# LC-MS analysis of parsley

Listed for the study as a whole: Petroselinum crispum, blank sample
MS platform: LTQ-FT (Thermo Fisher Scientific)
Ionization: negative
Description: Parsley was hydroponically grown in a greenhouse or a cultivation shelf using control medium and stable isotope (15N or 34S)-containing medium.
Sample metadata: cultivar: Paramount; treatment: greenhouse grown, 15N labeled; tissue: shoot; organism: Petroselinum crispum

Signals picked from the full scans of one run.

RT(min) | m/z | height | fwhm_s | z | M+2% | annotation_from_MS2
36.94 | 843.3331 | 1.8e5 | 13 | 1 | 20 |
36.94 | 751.2672 | 1.7e5 | 16 | 1 | 6 |
36.97 | 651.1923 | 1.1e7 | 20 | 1 | 6 |
36.97 | 977.2909 | 3.7e6 | 16 | 1 | 13 |
36.97 | 325.0929 | 2.8e6 | 22 | - | - |
36.97 | 769.2563 | 3.3e5 | 16 | 1 | 5 |
37.01 | 1303.3958 | 1.4e5 | 13 | 1 | 24 |
37.05 | 809.3088 | 6.1e5 | 15 | 1 | 7 |
37.05 | 483.2088 | 4.7e5 | 26 | 1 | 2 |
37.09 | 371.0989 | 1.5e5 | 18 | - | - |
37.13 | 619.2250 | 1.1e5 | 11 | 1 | - |
37.16 | 813.2719 | 2.9e5 | 11 | 1 | 10 |
37.16 | 1291.3596 | 1.4e5 | 11 | 1 | 25 |
37.20 | 965.2553 | 1.1e6 | 13 | 1 | 11 |
37.20 | 787.3030 | 1.5e5 | 17 | 1 | 9 |
37.23 | 639.1557 | 1.9e6 | 13 | 1 | 4 |
37.23 | 487.1721 | 2.4e5 | 13 | 1 | 2 |
37.27 | 685.1611 | 8.2e5 | 13 | 1 | 5 |
37.27 | 1279.3217 | 2.1e5 | 11 | 1 | 25 |
37.31 | 497.1879 | 9.9e4 | 15 | 1 | - |
37.41 | 373.1507 | 2.5e5 | 15 | 1 | - |
37.48 | 785.1927 | 2.9e5 | 14 | 1 | 9 |
37.56 | 593.1504 | 6.5e6 | 16 | 1 | 4 |
37.56 | 531.1722 | 3.5e5 | 20 | 1 | - |
37.56 | 1187.3097 | 2.3e5 | 12 | 1 | 20 |
37.56 | 1025.3137 | 2.0e5 | 12 | 1 | 16 |
37.56 | 1055.3618 | 1.2e5 | 14 | 1 | 17 |
37.56 | 1125.3301 | 1.2e5 | 14 | 1 | 19 |
37.60 | 963.3349 | 1.1e5 | 14 | 1 | 13 |
37.64 | 603.1931 | 1.2e5 | 17 | 1 | - |
37.68 | 431.1561 | 2.2e5 | 19 | 1 | - |
37.68 | 387.1664 | 1.0e5 | 19 | 1 | - |
37.72 | 893.3655 | 3.1e5 | 17 | 1 | 7 |
37.72 | 685.1621 | 1.9e5 | 14 | 1 | - |
37.83 | 461.2027 | 7.0e5 | 26 | 1 | 2 |
37.83 | 547.2610 | 2.8e5 | 13 | 1 | 2 |
37.87 | 507.2081 | 1.0e6 | 29 | 1 | 2 |
38.04 | 909.3608 | 1.4e5 | 19 | 1 | - |
38.08 | 565.2497 | 1.4e6 | 18 | 1 | 3 |
38.08 | 519.2448 | 5.0e5 | 19 | 1 | 3 |
38.08 | 967.4014 | 2.7e5 | 16 | 1 | - |
38.11 | 447.1504 | 3.8e6 | 15 | 1 | 1 |
38.11 | 849.3013 | 1.2e6 | 13 | 1 | 8 |
38.15 | 401.1450 | 5.3e6 | 17 | 1 | 1 |
38.15 | 757.2549 | 3.2e5 | 17 | 1 | 9 |
38.15 | 269.1035 | 1.0e5 | 9 | 1 | - |
38.19 | 817.3134 | 1.5e5 | 13 | 1 | - |
38.23 | 1097.2982 | 8.2e5 | 10 | 1 | 17 |
38.23 | 737.2872 | 1.1e5 | 13 | 1 | 8 |
38.29 | 829.2194 | 1.9e5 | 12 | 1 | 9 |
38.32 | 695.1450 | 2.6e6 | 12 | 1 | 5 |
38.32 | 651.1568 | 4.3e5 | 14 | 1 | 5 |
38.32 | 1159.3731 | 1.6e5 | 12 | 1 | 25 |
38.35 | 463.2188 | 3.8e5 | 14 | 1 | 1 |
38.35 | 583.2036 | 2.8e5 | 16 | 1 | - |
38.35 | 1213.3836 | 1.0e5 | 12 | 1 | - |
38.39 | 509.2241 | 6.6e5 | 18 | 1 | 2 |
38.39 | 727.2453 | 1.3e5 | 21 | 1 | 6 |
38.39 | 771.1987 | 1.0e5 | 14 | 1 | - |
38.39 | 1135.3727 | 9.6e4 | 12 | 1 | 17 |
38.42 | 563.2343 | 9.0e5 | 13 | 1 | - |
38.42 | 517.2292 | 5.8e5 | 14 | 1 | 2 |
38.46 | 485.2242 | 5.2e5 | 13 | 1 | 2 |
38.46 | 843.3285 | 5.0e5 | 15 | 1 | 9 |
38.46 | 439.2187 | 4.5e5 | 13 | 1 | - |
38.46 | 789.3183 | 3.0e5 | 17 | 1 | 7 |
38.49 | 765.3180 | 4.8e5 | 13 | 1 | 6 |
38.49 | 459.1511 | 2.3e5 | 19 | 1 | - |
38.53 | 785.2508 | 1.1e5 | 15 | 1 | 8 |
38.60 | 325.0930 | 1.3e6 | 27 | 1 | 1 |
38.60 | 361.0967 | 1.6e5 | 20 | 1 | - |
38.64 | 651.1926 | 8.3e5 | 20 | 1 | 5 |
38.75 | 1051.2561 | 1.1e6 | 16 | 1 | 15 |
38.75 | 769.1984 | 1.5e5 | 14 | 1 | - |
38.79 | 725.1560 | 6.3e6 | 16 | 1 | 7 |
38.79 | 681.1673 | 5.6e5 | 16 | 1 | 6 |
38.79 | 519.1148 | 3.5e5 | 16 | 1 | 2 |
38.79 | 1451.3222 | 2.9e5 | 11 | 1 | 27 |
38.79 | 863.2981 | 2.6e5 | 16 | 1 | 11 |
38.79 | 759.2717 | 2.3e5 | 14 | 1 | 6 |
38.83 | 583.2034 | 5.5e5 | 18 | 1 | 3 |
38.83 | 1159.3375 | 1.1e5 | 14 | 1 | 20 |
38.87 | 765.3182 | 2.1e5 | 11 | 1 | 8 |
38.94 | 433.2080 | 4.8e5 | 14 | 1 | 1 |
38.94 | 485.2241 | 4.0e5 | 16 | 1 | 2 |
38.94 | 511.2400 | 3.2e5 | 12 | 1 | - |
38.94 | 439.2187 | 3.1e5 | 14 | 1 | - |
38.94 | 695.1464 | 2.6e5 | 14 | 1 | 6 |
38.94 | 465.2346 | 1.2e5 | 12 | 1 | - | C21H37O11-
38.94 | 651.1570 | 1.1e5 | 14 | 1 | 5 |
39.04 | 363.1663 | 1.3e5 | 14 | 1 | - |
39.04 | 591.2872 | 1.3e5 | 12 | 1 | - |
39.04 | 431.1926 | 1.2e5 | 20 | 1 | - |
39.10 | 799.2070 | 1.2e6 | 13 | 1 | 7 |
39.14 | 509.2241 | 3.7e5 | 13 | 1 | 2 |
39.14 | 463.2188 | 1.2e5 | 15 | 1 | - |
39.18 | 565.2504 | 1.1e5 | 23 | 1 | - |
39.25 | 547.1671 | 1.9e5 | 19 | 1 | - |
39.28 | 681.1670 | 2.0e5 | 15 | 1 | 7 |
39.32 | 327.1087 | 3.6e5 | 16 | 1 | - |
39.32 | 377.1818 | 3.3e5 | 16 | 1 | 1 |
39.32 | 659.2921 | 1.1e5 | 13 | 1 | 6 |
39.36 | 769.1976 | 1.4e5 | 13 | 1 | 8 |
39.47 | 221.0492 | 1.6e5 | 16 | 1 | 3 |
39.47 | 305.1068 | 9.4e4 | 24 | - | - |
39.54 | 651.1564 | 4.7e5 | 15 | 1 | 4 |
39.54 | 917.2025 | 2.9e5 | 13 | 1 | 9 |
39.58 | 695.1450 | 1.3e6 | 13 | 1 | 5 |
39.62 | 1081.3401 | 3.0e5 | 13 | 1 | 15 |
39.62 | 221.0492 | 1.8e5 | 13 | 1 | 3 |
39.65 | 607.2434 | 1.4e5 | 15 | 1 | - |
39.65 | 857.1997 | 9.5e4 | 13 | 1 | 10 |
39.69 | 431.1920 | 1.2e6 | 15 | 1 | 1 |
39.69 | 385.1871 | 1.1e5 | 18 | 1 | - |
39.72 | 381.1768 | 3.8e5 | 15 | 1 | - |
39.72 | 893.4017 | 3.1e5 | 15 | 1 | 9 |
39.72 | 629.2452 | 1.8e5 | 15 | 1 | 5 |
39.76 | 507.2080 | 1.2e6 | 17 | 1 | 2 |
39.76 | 427.1824 | 2.4e5 | 15 | 1 | - |
39.76 | 889.3921 | 1.2e5 | 13 | 1 | 20 |
39.76 | 969.4185 | 9.5e4 | 13 | 1 | 18 |
39.80 | 461.2031 | 2.4e5 | 20 | 1 | 2 |
39.84 | 531.1358 | 2.1e5 | 20 | 1 | 3 |
39.87 | 725.1558 | 6.0e5 | 13 | 1 | 6 |
39.87 | 681.1671 | 1.8e5 | 15 | 1 | 5 |
39.87 | 487.1461 | 9.5e4 | 20 | 1 | - |
39.98 | 523.2035 | 1.9e5 | 31 | 1 | - |
40.01 | 427.2187 | 1.6e5 | 15 | 1 | - |
40.01 | 477.1981 | 1.2e5 | 31 | 1 | - |
40.05 | 695.2186 | 2.3e5 | 15 | 1 | 6 |
40.13 | 505.1927 | 4.4e5 | 20 | 1 | 2 |
40.24 | 725.1561 | 4.7e5 | 13 | 1 | 6 |
40.24 | 503.1772 | 3.2e5 | 16 | 1 | 2 |
40.24 | 433.2082 | 2.7e5 | 16 | 1 | - |
40.35 | 509.2237 | 1.1e6 | 16 | 1 | 2 |
40.35 | 463.2185 | 6.1e5 | 16 | 1 | 1 |
40.35 | 553.1931 | 1.4e5 | 16 | 1 | - |
40.47 | 381.1769 | 1.8e5 | 14 | 1 | - |
40.47 | 427.1824 | 1.3e5 | 14 | 1 | - |
40.54 | 379.1612 | 1.1e5 | 13 | 1 | - |
40.58 | 365.1819 | 1.9e5 | 9 | 1 | - |
40.58 | 497.2242 | 1.2e5 | 14 | 1 | - |
40.62 | 503.1409 | 2.4e5 | 20 | 1 | 3 |
40.62 | 569.2089 | 1.2e5 | 16 | 1 | 3 |
40.73 | 583.2030 | 5.0e5 | 13 | 1 | 4 |
40.73 | 549.1827 | 2.7e5 | 15 | 1 | 3 |
40.83 | 463.2187 | 4.1e5 | 17 | 1 | 2 |
40.83 | 441.2312 | 1.5e5 | 13 | 1 | - |
40.87 | 433.2082 | 2.5e5 | 15 | 1 | 2 |
40.91 | 781.1450 | 1.3e6 | 15 | 1 | 7 |
40.91 | 825.3757 | 1.5e5 | 13 | 1 | 8 |
40.91 | 693.1671 | 1.3e5 | 15 | 1 | 7 |
40.95 | 749.3600 | 1.2e5 | 11 | 1 | 9 |
40.98 | 361.1505 | 7.5e5 | 14 | 1 | 1 |
40.98 | 723.3079 | 1.5e5 | 11 | 1 | 7 |
41.02 | 775.3025 | 2.3e5 | 12 | 1 | 7 |
41.02 | 369.1558 | 1.6e5 | 16 | 1 | - |
41.06 | 811.1927 | 4.8e5 | 14 | 1 | 6 |
41.26 | 811.1560 | 6.7e5 | 16 | 1 | 7 |
41.30 | 669.2614 | 1.0e5 | 25 | 1 | - |
41.41 | 823.1934 | 1.3e5 | 15 | 1 | 11 |
41.44 | 367.1037 | 2.7e5 | 17 | 1 | - |
41.44 | 411.0936 | 2.6e5 | 19 | 1 | - |
41.44 | 547.2401 | 1.5e5 | 15 | 1 | - |
41.47 | 441.2311 | 2.2e5 | 13 | 1 | - |
41.55 | 827.2612 | 1.9e5 | 13 | 1 | 4 |
41.58 | 415.1610 | 5.2e5 | 16 | 1 | 1 |
41.58 | 461.1666 | 4.7e5 | 16 | 1 | 1 |
41.58 | 589.1773 | 4.6e5 | 18 | 1 | 3 |
41.66 | 463.2189 | 1.2e5 | 17 | - | - |
41.73 | 507.2081 | 2.1e6 | 15 | 1 | 2 |
41.73 | 461.2028 | 7.7e5 | 15 | 1 | 2 |
41.73 | 969.4179 | 1.8e5 | 11 | 1 | 18 |
41.77 | 973.3549 | 1.5e5 | 11 | 1 | 10 |
41.77 | 769.3497 | 1.5e5 | 11 | 1 | - |
41.81 | 901.3917 | 2.1e5 | 13 | 1 | 8 |
41.81 | 799.3034 | 9.5e4 | 13 | 1 | - |
41.84 | 439.1822 | 5.0e5 | 15 | 1 | 1 |
41.90 | 785.3448 | 1.0e5 | 12 | 1 | 8 |
41.94 | 523.2189 | 1.5e5 | 13 | 1 | 16 |
41.94 | 473.1668 | 1.1e5 | 15 | 1 | - |
41.98 | 391.1611 | 4.3e5 | 17 | 1 | - |
41.98 | 345.1557 | 2.8e5 | 17 | 1 | - |
42.01 | 371.0986 | 3.0e5 | 11 | 1 | - |
42.01 | 717.2608 | 1.4e5 | 13 | 1 | - |
42.01 | 679.1518 | 1.2e5 | 13 | 1 | - |
42.05 | 511.2400 | 1.1e5 | 17 | 1 | - |
42.12 | 609.1460 | 5.5e5 | 13 | 1 | 3 |
42.19 | 517.1559 | 1.1e6 | 20 | 1 | 2 |
42.27 | 509.2240 | 5.3e5 | 16 | 1 | - |
42.27 | 463.2186 | 4.9e5 | 13 | 1 | 1 |
42.35 | 377.1820 | 1.2e5 | 13 | 1 | - |
42.35 | 545.2244 | 1.1e5 | 17 | 1 | - |
42.40 | 459.1876 | 1.6e5 | 15 | 1 | - |
42.40 | 523.2038 | 1.6e5 | 13 | 1 | - |
42.44 | 749.2301 | 2.7e5 | 11 | 1 | 7 |
42.44 | 505.1932 | 2.5e5 | 15 | 1 | - |
42.48 | 597.1826 | 1.3e6 | 15 | 1 | 3 |
42.48 | 779.3351 | 1.5e5 | 14 | 1 | 7 |
42.48 | 849.3044 | 1.2e5 | 13 | 1 | - |
42.48 | 659.2201 | 1.2e5 | 15 | 1 | - |
42.52 | 785.2867 | 1.2e6 | 14 | 1 | 2 |
42.52 | 923.2826 | 1.1e6 | 14 | 1 | 12 |
42.52 | 789.3194 | 2.4e5 | 18 | 1 | 8 |
42.52 | 741.2621 | 1.6e5 | 25 | 1 | - |
42.52 | 827.2621 | 1.1e5 | 16 | 1 | - |
42.59 | 743.2765 | 2.1e6 | 18 | 1 | 7 |
42.59 | 651.1771 | 1.1e5 | 21 | 1 | 15 |
42.63 | 651.1926 | 1.4e7 | 18 | 1 | 7 |
42.63 | 325.0929 | 9.9e6 | 21 | 1 | 1 |
42.63 | 915.2794 | 2.8e5 | 14 | 1 | 7 |
42.63 | 769.2208 | 1.6e5 | 14 | 1 | 8 |
42.63 | 589.1785 | 1.1e5 | 16 | 1 | - |
42.63 | 977.2952 | 1.0e5 | 18 | 1 | 15 |
42.63 | 923.3207 | 1.0e5 | 14 | 1 | 13 |
42.67 | 787.3035 | 5.1e5 | 29 | 1 | 5 |
42.71 | 737.1940 | 2.9e5 | 26 | 1 | 6 |
42.71 | 797.2884 | 2.4e5 | 14 | 1 | - |
42.71 | 799.3045 | 2.3e5 | 16 | 1 | 7 |
42.71 | 841.2420 | 9.8e4 | 14 | 1 | - |
42.75 | 933.2313 | 2.4e5 | 11 | 1 | 11 |
42.75 | 781.2699 | 2.0e5 | 14 | 1 | 9 |
42.79 | 607.1315 | 1.4e5 | 16 | 1 | - |
42.82 | 791.3348 | 1.5e5 | 13 | 1 | 9 |
42.86 | 829.3489 | 9.6e5 | 11 | 1 | 8 |
42.89 | 371.1351 | 1.0e5 | 8 | 1 | - |
42.92 | 549.2553 | 7.6e5 | 12 | 1 | 3 |
42.92 | 503.2502 | 2.7e5 | 12 | 1 | 2 |
42.92 | 593.2090 | 2.7e5 | 14 | 1 | 3 |
42.95 | 915.3502 | 2.5e5 | 12 | 1 | 11 |
42.95 | 371.1351 | 1.4e5 | 10 | 1 | - |
42.99 | 695.2193 | 1.1e5 | 16 | 1 | - |
43.02 | 411.0934 | 6.7e5 | 21 | 1 | 1 |
43.02 | 367.1037 | 4.4e5 | 23 | 1 | - |
43.02 | 545.1517 | 2.4e5 | 19 | 1 | 3 |
43.06 | 823.1937 | 3.6e5 | 17 | 1 | 9 |
43.13 | 873.3029 | 4.4e5 | 22 | 1 | 8 |
43.13 | 465.2345 | 2.6e5 | 15 | 1 | 2 |
43.13 | 877.3347 | 2.4e5 | 13 | 1 | 10 |
43.13 | 681.1309 | 1.8e5 | 18 | 1 | 5 |
43.17 | 511.2398 | 5.2e5 | 15 | 1 | 2 |
43.17 | 959.3396 | 1.9e5 | 13 | 1 | 12 |
43.17 | 1013.4806 | 9.7e4 | 13 | 1 | 15 |
43.20 | 547.2393 | 1.2e6 | 13 | 1 | 3 |
43.20 | 507.2082 | 9.6e5 | 32 | 1 | 2 |
43.20 | 461.2029 | 5.6e5 | 28 | 1 | 2 |
43.20 | 1009.4486 | 2.3e5 | 13 | 1 | 14 |
43.20 | 725.1935 | 1.7e5 | 20 | 1 | - |
43.35 | 579.1360 | 1.3e5 | 13 | 1 | - |
43.38 | 587.1984 | 2.3e5 | 15 | 1 | 4 |
43.38 | 697.3648 | 2.2e5 | 14 | 1 | 7 |
43.42 | 609.1464 | 1.6e5 | 12 | 1 | 6 |
43.48 | 565.1923 | 1.6e6 | 16 | 1 | 3 |
43.48 | 589.1769 | 8.9e5 | 14 | 1 | - |
43.48 | 549.2555 | 4.4e5 | 16 | 1 | 3 |
43.48 | 761.2509 | 3.2e5 | 14 | 1 | 7 |
43.48 | 591.1931 | 2.5e5 | 21 | 1 | 4 |
43.48 | 1109.3712 | 1.4e5 | 12 | 1 | 22 |
43.48 | 503.2503 | 1.4e5 | 16 | 1 | - |
43.48 | 905.3092 | 1.1e5 | 12 | 1 | 8 |
43.48 | 1085.3873 | 9.7e4 | 12 | 1 | 23 |
43.52 | 385.1144 | 2.5e5 | 19 | 1 | - |
43.55 | 859.4186 | 1.4e5 | 50 | 1 | - |
43.59 | 641.3029 | 2.2e5 | 15 | 1 | 5 |
43.66 | 501.2377 | 2.2e5 | 13 | 1 | 3 |
43.66 | 643.2244 | 1.2e5 | 13 | 1 | 6 |
43.70 | 521.2032 | 1.3e5 | 13 | 1 | - |
43.70 | 567.2085 | 1.3e5 | 17 | 1 | 4 |
43.73 | 469.1349 | 1.8e6 | 20 | 1 | 1 |
43.77 | 939.2766 | 3.1e5 | 16 | 1 | 11 |
43.77 | 857.4028 | 1.2e5 | 36 | 1 | - |
43.81 | 577.2902 | 1.2e5 | 16 | 1 | - |
43.88 | 609.1465 | 1.2e5 | 16 | 1 | - |
43.96 | 695.3491 | 2.4e5 | 20 | 1 | - |
43.99 | 741.1876 | 2.1e5 | 12 | 1 | 5 |
43.99 | 695.1826 | 1.8e5 | 16 | 1 | 6 |
44.11 | 473.1668 | 1.2e5 | 14 | 1 | - |
44.15 | 573.1830 | 1.1e5 | 14 | 1 | - |
44.19 | 547.2394 | 8.2e5 | 14 | 1 | 2 |
44.19 | 613.2142 | 1.0e5 | 14 | 1 | - |
44.26 | 857.3454 | 1.3e5 | 12 | 1 | 11 |
44.30 | 497.1665 | 4.9e5 | 16 | 1 | 2 |
44.30 | 697.3648 | 1.8e5 | 20 | 1 | 6 |
44.34 | 565.1930 | 2.1e5 | 16 | 1 | 4 |
44.34 | 311.1139 | 1.1e5 | 20 | 1 | - |
44.45 | 465.2709 | 2.2e5 | 13 | 1 | - |
44.48 | 545.2640 | 1.5e5 | 13 | 1 | - |
44.52 | 579.1356 | 3.7e5 | 14 | 1 | 3 |
44.56 | 621.3160 | 1.3e5 | 14 | 1 | 5 |
44.60 | 431.1560 | 3.3e5 | 14 | 1 | 2 |
44.60 | 375.1664 | 1.2e5 | 17 | 1 | - |
44.64 | 347.1173 | 2.4e5 | 21 | 1 | 4 |
44.64 | 547.2401 | 1.1e5 | 14 | - | - |
44.84 | 695.1463 | 1.1e5 | 16 | 1 | 5 |
44.84 | 441.2344 | 9.8e4 | 18 | 1 | - |
44.88 | 675.1767 | 1.1e6 | 16 | 1 | 5 |
44.88 | 373.1871 | 1.2e5 | 18 | 1 | - |
44.88 | 1019.4550 | 9.7e4 | 23 | 1 | 12 |
44.91 | 383.1352 | 1.0e5 | 11 | 1 | - |
44.95 | 815.2039 | 2.0e5 | 13 | 1 | 11 |
44.99 | 785.1923 | 7.2e5 | 13 | 1 | 8 | C37H37O19-
44.99 | 679.1468 | 1.2e5 | 15 | 1 | 6 |
45.02 | 509.2244 | 1.5e5 | 14 | 1 | - |
45.02 | 603.1570 | 1.2e5 | 17 | 1 | - |
45.09 | 463.1825 | 2.1e5 | 17 | 1 | - |
45.09 | 921.4340 | 1.8e5 | 12 | 1 | 12 |
45.09 | 967.4385 | 1.2e5 | 10 | 1 | 11 |
45.12 | 549.2547 | 2.1e6 | 12 | 1 | 2 |
45.12 | 503.2496 | 9.5e5 | 14 | 1 | 2 |
45.12 | 615.1932 | 1.6e5 | 19 | 1 | 5 |
45.12 | 687.2139 | 1.3e5 | 14 | 1 | 7 |
45.15 | 919.4183 | 1.4e5 | 13 | 1 | - |
45.19 | 811.1935 | 3.5e5 | 31 | 1 | 8 |
45.23 | 503.1775 | 1.7e5 | 15 | 1 | - |
45.23 | 457.1719 | 1.4e5 | 15 | 1 | - |
45.27 | 629.1725 | 1.2e5 | 15 | 1 | 7 |
45.27 | 733.2194 | 1.0e5 | 13 | 1 | - |
45.33 | 431.0987 | 2.1e5 | 15 | 1 | - |
45.33 | 487.1825 | 1.8e5 | 17 | 1 | - |
45.37 | 781.2278 | 2.6e5 | 15 | 1 | 7 |
45.37 | 845.2144 | 1.9e5 | 19 | 1 | 8 | C39H41O21-
45.37 | 1017.4396 | 9.7e4 | 12 | 1 | - |
45.40 | 815.2034 | 4.9e5 | 19 | 1 | 9 |
45.40 | 395.1925 | 3.9e5 | 15 | 1 | - |
45.40 | 441.1980 | 2.4e5 | 15 | 1 | - |
45.44 | 565.1565 | 2.8e5 | 15 | 1 | - |
45.44 | 375.1664 | 1.2e5 | 11 | 1 | - |
45.44 | 1019.4552 | 1.0e5 | 15 | 1 | 19 |
45.47 | 693.1299 | 7.4e5 | 13 | 1 | 6 |
45.47 | 547.1673 | 2.5e5 | 13 | 1 | - |
45.47 | 501.1618 | 1.3e5 | 13 | 1 | - |
45.47 | 649.1413 | 1.1e5 | 13 | 1 | - |
45.55 | 387.1661 | 1.0e6 | 8 | 1 | 1 |
45.55 | 933.3242 | 1.1e5 | 10 | 1 | - |
45.55 | 761.3242 | 1.1e5 | 12 | 1 | - |
45.55 | 567.3392 | 1.1e5 | 12 | 1 | - |
45.61 | 863.3180 | 1.2e6 | 13 | 1 | 9 |
45.61 | 433.1722 | 1.8e5 | 13 | 1 | - |
45.61 | 431.1565 | 1.2e5 | 13 | - | - |
45.64 | 1275.4232 | 1.0e5 | 10 | 1 | 26 |
45.68 | 843.2553 | 3.8e6 | 13 | 1 | 8 |
45.72 | 823.1929 | 3.9e6 | 17 | 1 | 8 |
45.72 | 901.2966 | 3.1e6 | 15 | 1 | 9 |
45.72 | 411.0935 | 2.1e6 | 21 | - | - |
45.72 | 367.1036 | 1.9e6 | 21 | 1 | - |
45.72 | 695.1476 | 1.4e5 | 17 | 1 | - |
45.72 | 1255.3613 | 1.2e5 | 13 | 1 | 22 |
45.76 | 881.2346 | 1.1e7 | 18 | 1 | 12 |
45.76 | 1313.4022 | 1.5e5 | 13 | 1 | 25 |
45.76 | 1107.2491 | 1.2e5 | 13 | 1 | 21 |
45.79 | 665.1370 | 2.2e5 | 15 | 1 | 6 |
45.79 | 1351.3825 | 2.0e5 | 13 | 1 | 28 |
45.79 | 1135.2812 | 2.0e5 | 13 | 1 | 16 |
45.79 | 1293.3411 | 1.8e5 | 15 | 1 | 31 |
45.79 | 1077.2388 | 1.5e5 | 11 | 1 | 17 |
45.79 | 881.2058 | 1.4e5 | 13 | 1 | 21 |
45.79 | 1165.2918 | 1.2e5 | 15 | 1 | 25 |
45.83 | 469.1351 | 1.3e7 | 15 | 1 | 1 |
45.83 | 939.2764 | 9.9e6 | 13 | 1 | 14 |
45.86 | 887.3199 | 1.2e5 | 15 | 1 | 14 |
45.86 | 829.2785 | 1.0e5 | 18 | 1 | 10 |
45.90 | 1033.2806 | 2.8e6 | 11 | 1 | 13 |
45.90 | 975.2394 | 2.0e6 | 13 | 1 | 12 |
45.94 | 1080.2864 | 1.5e5 | 11 | 2 | - |
45.94 | 1362.3613 | 1.4e5 | 9 | 2 | - |
45.94 | 769.1909 | 1.0e5 | 25 | 2 | - |
45.98 | 1333.3410 | 1.3e5 | 12 | 2 | - |
45.98 | 1051.2641 | 1.3e5 | 12 | 2 | - |
46.14 | 995.3031 | 1.2e6 | 19 | 1 | 15 |
46.18 | 669.2404 | 1.0e5 | 23 | 1 | - |
46.21 | 1173.2930 | 2.5e5 | 28 | 1 | 22 |
46.25 | 1127.2845 | 2.3e6 | 30 | 1 | 14 |
46.25 | 1127.7881 | 8.2e5 | 28 | 2 | - |
46.25 | 1409.3617 | 4.7e5 | 23 | 2 | - |
46.29 | 563.1398 | 6.7e6 | 36 | 1 | - |
46.29 | 845.2140 | 8.1e5 | 28 | 2 | - |
46.32 | 609.1455 | 1.8e6 | 38 | 1 | 4 |
46.32 | 1029.3457 | 1.9e5 | 11 | 1 | 12 |
46.32 | 509.2245 | 1.9e5 | 15 | 1 | - |
46.32 | 465.1982 | 1.3e5 | 15 | 1 | - |
46.40 | 565.1467 | 2.2e5 | 36 | 1 | - |
46.47 | 991.2720 | 1.2e6 | 15 | 1 | 14 |
46.47 | 487.1827 | 1.1e5 | 15 | 1 | - |
46.54 | 383.1350 | 5.7e5 | 15 | 1 | - |
46.54 | 855.2569 | 4.6e5 | 13 | 1 | 9 |
46.65 | 1021.2823 | 6.0e5 | 14 | 1 | 13 |
46.65 | 1157.3004 | 2.8e5 | 20 | 1 | 19 |
46.73 | 593.1503 | 2.6e6 | 18 | 1 | 4 |
46.73 | 639.1558 | 1.1e6 | 18 | 1 | 4 |
46.73 | 1233.3115 | 8.3e5 | 13 | 1 | 19 |
46.73 | 1187.3100 | 4.1e5 | 13 | 1 | 18 |
46.73 | 1041.2521 | 1.1e5 | 13 | 1 | 20 |
46.73 | 447.0937 | 1.0e5 | 18 | 1 | - |
46.80 | 1063.2950 | 1.9e5 | 13 | 1 | 15 |
46.80 | 543.1724 | 1.8e5 | 16 | 1 | - |
46.84 | 593.2088 | 1.9e5 | 15 | 1 | - |
46.87 | 469.1354 | 3.6e5 | 17 | 1 | 2 |
46.94 | 665.1345 | 1.5e6 | 11 | 1 | - |
46.94 | 621.1458 | 6.4e5 | 13 | 1 | - |
46.98 | 843.4229 | 2.3e5 | 15 | 1 | 9 |
